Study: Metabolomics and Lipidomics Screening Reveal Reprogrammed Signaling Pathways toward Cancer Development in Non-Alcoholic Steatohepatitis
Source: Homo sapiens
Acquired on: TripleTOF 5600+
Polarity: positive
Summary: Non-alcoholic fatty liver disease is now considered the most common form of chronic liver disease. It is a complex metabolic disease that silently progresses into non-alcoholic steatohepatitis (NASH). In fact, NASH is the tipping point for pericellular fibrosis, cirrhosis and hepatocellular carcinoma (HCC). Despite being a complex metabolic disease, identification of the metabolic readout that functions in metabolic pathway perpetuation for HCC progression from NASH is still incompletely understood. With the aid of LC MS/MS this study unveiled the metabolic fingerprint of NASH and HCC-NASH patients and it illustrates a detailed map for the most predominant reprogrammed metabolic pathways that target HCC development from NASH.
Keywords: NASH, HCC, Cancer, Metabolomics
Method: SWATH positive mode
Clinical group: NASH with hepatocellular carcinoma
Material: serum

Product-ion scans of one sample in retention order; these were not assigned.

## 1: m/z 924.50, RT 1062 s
strong (>30%): 534.300 535.302
medium (5-30%): 518.315 560.313 536.299 475.222 496.341 922.017 584.310 906.269 917.531 519.326 918.566 920.471

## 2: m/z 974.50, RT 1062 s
strong (>30%): 534.300 496.342 964.315 535.299 616.183 518.325
medium (5-30%): 497.338 965.323 617.183 560.315 536.301 519.330 478.329 475.226

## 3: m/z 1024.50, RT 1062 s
strong (>30%): 1013.657 534.298 1017.691 1014.657 1018.694 535.299
medium (5-30%): 518.326 1015.650 1019.697 496.341 1016.659 519.327 536.297 560.314

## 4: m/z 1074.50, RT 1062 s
strong (>30%): 534.295 1055.641 1056.649
medium (5-30%): 535.299 560.310 1063.669 1057.647 518.316 536.303 1064.648 1065.685 584.306 1070.722 1072.643

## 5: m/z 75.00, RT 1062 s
strong (>30%): 59.048
medium (5-30%): 69.044 53.001 61.026 53.039 60.050 72.078 60.081 73.063 51.018 68.047
weak (<5%): 58.029 72.043 70.063

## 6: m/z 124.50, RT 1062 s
strong (>30%): 119.086 118.086 91.055 58.066 59.049 65.039
medium (5-30%): 73.064 117.071 120.088 59.072 122.097 121.030 77.040 72.081

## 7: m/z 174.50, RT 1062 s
strong (>30%): 158.156 149.024 135.104 135.046
medium (5-30%): 73.065 163.042 162.117 133.100 115.055 158.097 163.131 171.151 105.069 102.092

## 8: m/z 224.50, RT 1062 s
strong (>30%): 205.161 149.026 159.067 220.187
medium (5-30%): 219.178 214.092 177.056 173.083 206.164 129.072 145.100 217.110 177.129 207.174

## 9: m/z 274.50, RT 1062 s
strong (>30%): 149.023
medium (5-30%): 150.026 256.300 205.087
weak (<5%): 270.314 121.028 57.070 253.174 249.187 257.303 255.184 206.091 149.090 201.048

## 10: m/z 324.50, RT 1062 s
strong (>30%): 147.081 148.084
medium (5-30%): 119.087 304.301
weak (<5%): 209.118 237.113 305.305 91.056 212.239 120.090 277.210 307.248 291.252

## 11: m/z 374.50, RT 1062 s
strong (>30%): 147.080 149.024 148.082 371.115
medium (5-30%): 355.065 275.257 367.182 149.086 349.136 371.253 259.164 351.211 356.076 335.278

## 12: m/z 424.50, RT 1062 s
strong (>30%): 147.080 59.061 414.202 408.195
medium (5-30%): 407.190 149.026 411.203 403.139 185.117 402.325 415.252 413.292 377.273 371.126

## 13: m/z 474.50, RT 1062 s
strong (>30%): 184.072 104.106
medium (5-30%): 185.075 313.272 124.998 258.110 86.096 419.256 166.062
weak (<5%): 105.109 339.288 186.076 314.275 341.015

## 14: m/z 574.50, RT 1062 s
strong (>30%): 560.315 561.319
medium (5-30%): 501.239 562.316 496.342 525.236 568.340 518.323 502.238 162.954 563.322 184.073 104.107 497.340

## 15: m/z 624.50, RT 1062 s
strong (>30%): 534.299 610.191 616.178 611.189 535.299
medium (5-30%): 355.069 612.187 617.182 608.227 560.308 518.322 475.223 536.300 221.087

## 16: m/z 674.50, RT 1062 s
strong (>30%): 534.296 147.080
medium (5-30%): 535.300 616.182 349.135 429.092 651.363 475.228 584.310 560.316 518.319 617.171 657.347 341.019

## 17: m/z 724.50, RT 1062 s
strong (>30%): 534.294 387.090 535.306 701.556
medium (5-30%): 371.115 560.316 536.294 518.321 147.080 475.222 584.316 388.095 184.073 719.252

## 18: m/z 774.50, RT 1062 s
strong (>30%): 534.297
medium (5-30%): 758.235 760.210 759.220 560.313 535.298 518.322 753.448 475.221 414.196 759.361 536.309 768.480 770.484

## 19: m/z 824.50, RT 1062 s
strong (>30%): 534.295 535.299 518.321
medium (5-30%): 560.308 496.340 536.295 475.220 804.571 802.446 584.311 519.338 561.315 459.246 805.589

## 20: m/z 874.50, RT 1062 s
strong (>30%): 534.301
medium (5-30%): 535.303 518.331 536.310 560.311 475.226 519.325 496.337 852.519 561.325 584.330 544.346 872.516 858.057

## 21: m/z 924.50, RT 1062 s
strong (>30%): 534.303
medium (5-30%): 535.295 560.318 518.321 536.298 904.526 921.475 906.247 475.227 908.488 496.345 922.448 912.531 908.258

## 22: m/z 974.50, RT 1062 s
strong (>30%): 534.298 496.343 964.313 616.175 518.324
medium (5-30%): 535.304 965.313 497.349 617.186 560.312 536.300 475.226 958.597 544.342

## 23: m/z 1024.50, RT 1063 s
strong (>30%): 534.295 1013.658 1017.691 1014.652 1018.691 535.292 518.320
medium (5-30%): 1019.687 496.338 1016.666 1015.661 536.292 560.308 1016.159

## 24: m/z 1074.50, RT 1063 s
strong (>30%): 534.293 1055.645 1056.632 535.299
medium (5-30%): 1063.668 518.321 560.313 1064.687 1057.652 1058.642 1051.556 536.294 561.317 1063.859

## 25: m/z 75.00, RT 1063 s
strong (>30%): 59.050
medium (5-30%): 69.042 53.001 73.067 61.030 53.038 60.079
weak (<5%): 51.022 72.079 56.053 70.061 58.028 72.043 70.044

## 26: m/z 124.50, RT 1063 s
strong (>30%): 119.086 118.088 91.054 58.066 59.050 65.040 73.065
medium (5-30%): 77.038 115.053 117.073 121.032 79.054 59.072 72.081

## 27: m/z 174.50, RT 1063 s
strong (>30%): 158.155 149.024 170.095 135.046 135.106
medium (5-30%): 163.041 73.066 162.107 171.148 91.053 133.093 163.121 172.107 93.061

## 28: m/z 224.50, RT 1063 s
strong (>30%): 149.024 205.158 220.181 165.055 159.068
medium (5-30%): 91.053 219.171 217.107 129.070 177.126 141.001 207.162 222.114 177.058

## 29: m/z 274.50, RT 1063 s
strong (>30%): 149.023
medium (5-30%): 150.026 256.299 205.085 57.070
weak (<5%): 270.314 121.029 270.280 257.302 107.073 239.148 145.096 241.149 133.101

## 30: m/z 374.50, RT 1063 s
strong (>30%): 147.080 149.024
medium (5-30%): 148.084 371.114 365.281 355.079 367.190 275.259 351.199 119.087 363.166 359.331 149.089 335.285

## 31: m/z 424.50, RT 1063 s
strong (>30%): 147.080 403.149 414.203 59.060 185.117 407.182 149.025 408.211 411.238
medium (5-30%): 405.170 419.335 319.290 416.207 400.360

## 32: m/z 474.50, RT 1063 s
strong (>30%): 184.071 104.105
medium (5-30%): 185.075 313.272 124.998 258.109 86.095 419.252 166.062
weak (<5%): 314.274 105.109 186.076 339.288 445.118

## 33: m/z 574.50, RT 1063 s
strong (>30%): 560.313 561.318 501.240
medium (5-30%): 496.342 562.313 502.244 568.336 525.241 162.956 518.321 497.343 563.325 534.292 570.352

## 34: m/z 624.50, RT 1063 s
strong (>30%): 534.297 610.185 616.178 611.189 355.070
medium (5-30%): 535.297 612.186 560.316 518.324 475.221 614.190 356.073 617.181 496.341

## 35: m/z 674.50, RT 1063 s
strong (>30%): 534.295 535.294
medium (5-30%): 147.079 616.179 429.087 349.136 518.317 536.287 475.220 617.170 584.304 387.090 668.192 430.081

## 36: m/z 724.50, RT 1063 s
strong (>30%): 534.291 387.090 701.550
medium (5-30%): 388.095 560.314 371.120 535.300 719.238 518.322 536.296 708.425 584.305 707.431 184.076

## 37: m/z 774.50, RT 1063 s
strong (>30%): 534.297
medium (5-30%): 758.216 535.297 518.316 560.307 759.221 536.293 758.104 414.197 754.472 475.222 753.446 584.305 760.236

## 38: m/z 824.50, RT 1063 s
strong (>30%): 534.295 518.319 535.298
medium (5-30%): 496.337 560.307 536.302 804.562 475.211 824.507 817.431 801.352 806.487 807.517 519.319

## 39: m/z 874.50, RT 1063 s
strong (>30%): 534.299 535.300
medium (5-30%): 518.321 560.308 536.299 544.336 519.325 496.343 561.316 475.228 837.413 521.238 584.317 859.535

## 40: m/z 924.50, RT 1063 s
strong (>30%): 534.297 535.299
medium (5-30%): 560.308 518.326 561.317 496.333 915.483 536.297 475.221 907.440 584.319 519.324 920.019
weak (<5%): 922.015

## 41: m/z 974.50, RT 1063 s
strong (>30%): 534.296 964.304 496.339 616.174 535.293
medium (5-30%): 965.310 518.323 560.308 617.177 536.294 966.323 497.344 544.337 475.219

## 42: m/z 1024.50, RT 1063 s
strong (>30%): 534.299 1017.692 1013.660 1018.694 1014.667 518.324
medium (5-30%): 535.300 1019.707 560.314 1015.677 536.305 496.341 544.340 519.328

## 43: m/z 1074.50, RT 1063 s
strong (>30%): 534.298 560.307 535.305
medium (5-30%): 1055.638 1056.649 1063.659 518.325 536.300 1064.691 584.308 1057.661 544.343 1061.627 1065.704

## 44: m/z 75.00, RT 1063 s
strong (>30%): 59.049
medium (5-30%): 69.046 61.029 53.003 53.038 51.024 60.045 58.067
weak (<5%): 70.066 55.051 50.019 58.032 72.081 56.052

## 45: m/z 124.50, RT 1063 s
strong (>30%): 118.086 119.086 58.065 91.055 59.049
medium (5-30%): 73.065 65.039 77.038 115.054 122.094 120.086 59.072 92.052 121.030

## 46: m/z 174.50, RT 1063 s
strong (>30%): 158.152 149.021 135.042
medium (5-30%): 135.103 162.110 73.063 159.155 158.099 130.063 172.113 117.060 91.053 133.063 163.038

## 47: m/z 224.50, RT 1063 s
strong (>30%): 205.158 149.022 220.181 159.062
medium (5-30%): 145.097 217.104 165.054 206.161 207.136 155.074 177.054 77.036 129.067 221.108

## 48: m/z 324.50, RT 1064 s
strong (>30%): 147.080
medium (5-30%): 148.083 119.085 304.300
weak (<5%): 305.303 91.052 307.236 291.251 277.218 317.117 212.240 313.242 269.134 149.088

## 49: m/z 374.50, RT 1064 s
strong (>30%): 147.080 149.022 148.083 371.116
medium (5-30%): 355.076 335.289 267.003 363.160 349.138 367.183 259.165 359.331 365.290 351.211

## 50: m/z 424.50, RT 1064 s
strong (>30%): 147.078 319.287 414.202 403.149 59.061 409.285 411.256 411.361 401.298 115.075 149.023 283.052
medium (5-30%): 185.116 407.184

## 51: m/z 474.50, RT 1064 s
strong (>30%): 184.071
medium (5-30%): 104.105 185.075 313.272 124.999 258.108
weak (<5%): 86.095 419.256 166.061 339.290 445.116 105.108 341.020 314.274

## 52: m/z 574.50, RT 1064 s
strong (>30%): 560.313 561.318
medium (5-30%): 501.237 562.316 496.343 568.343 502.237 525.238 570.350 162.954 563.321 184.073 569.344
weak (<5%): 534.291

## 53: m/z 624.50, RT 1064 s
strong (>30%): 534.296 610.185 611.186 616.172 612.181 355.070 535.300
medium (5-30%): 560.311 608.226 617.176 356.066 475.223 518.318 613.180

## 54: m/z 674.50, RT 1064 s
strong (>30%): 534.296 616.173
medium (5-30%): 147.079 617.169 535.297 349.133 560.310 429.090 475.220 584.312 536.294 656.384 657.357 184.072

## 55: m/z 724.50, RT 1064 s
strong (>30%): 534.298 387.089
medium (5-30%): 371.118 560.308 701.563 475.227 388.096 184.072 535.297 518.326 147.081 702.318 349.136 711.458

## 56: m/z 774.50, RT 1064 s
strong (>30%): 534.297 758.240 560.316
medium (5-30%): 535.302 518.326 753.470 758.106 752.466 584.319 764.390 475.229 536.301 760.230 761.236

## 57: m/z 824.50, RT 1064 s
strong (>30%): 534.297 535.298 518.320
medium (5-30%): 560.309 475.223 819.384 496.340 519.325 804.568 816.450 536.294 820.520 561.326 584.321

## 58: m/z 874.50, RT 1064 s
strong (>30%): 534.296
medium (5-30%): 518.320 535.300 544.341 536.295 560.314 853.471 475.222 545.336 866.494 871.524 863.410 584.311 561.309

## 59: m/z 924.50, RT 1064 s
strong (>30%): 534.295
medium (5-30%): 560.310 518.317 535.294 905.999 584.319 475.222 536.287 627.535 496.336 561.312 906.261 810.284 909.519

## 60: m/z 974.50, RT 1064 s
strong (>30%): 534.290 964.303 616.173 496.338 965.308
medium (5-30%): 535.295 518.318 560.312 519.320 536.291 617.178 959.456 497.344 966.299
